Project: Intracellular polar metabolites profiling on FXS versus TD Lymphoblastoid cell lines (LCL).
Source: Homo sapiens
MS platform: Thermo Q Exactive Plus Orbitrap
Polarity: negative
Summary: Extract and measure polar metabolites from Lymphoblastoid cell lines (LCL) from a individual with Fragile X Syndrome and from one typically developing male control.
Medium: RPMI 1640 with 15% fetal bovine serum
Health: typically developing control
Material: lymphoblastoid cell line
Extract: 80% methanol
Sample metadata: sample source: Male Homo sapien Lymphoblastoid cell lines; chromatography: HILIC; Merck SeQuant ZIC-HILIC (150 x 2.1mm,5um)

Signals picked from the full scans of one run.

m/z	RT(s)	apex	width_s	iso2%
107.035	912	1.5e6	19	-
109.040	912	1.1e6	22	-
114.055	914	5.1e5	20	-
121.028	915	7.9e5	89	-
96.968	924	1.4e6	38	-
129.091	924	1.3e6	7	-
89.023	926	1.9e6	10	-
106.040	933	3.5e6	4	-
132.056	933	1.0e6	51	-
148.051	933	6.5e5	6	-
136.051	933	5.7e5	6	-
131.035	933	5.4e5	6	-
129.091	934	1.3e6	9	-
106.040	943	2.6e6	19	-
129.091	943	1.3e6	12	-
122.024	947	5.4e6	45	-
115.075	947	3.2e6	23	-
114.055	947	5.4e5	25	-
134.894	949	8.2e5	37	-
115.075	958	2.9e6	9	-
96.968	965	1.3e6	12	-
129.091	965	1.3e6	6	-
106.040	966	2.7e6	16	-
136.051	966	5.2e5	15	-
134.894	974	5.8e5	9	-
122.035	978	5.3e5	45	-
106.040	980	3.2e6	9	-
131.035	981	5.0e5	7	-
100.984	985	5.0e6	6	-
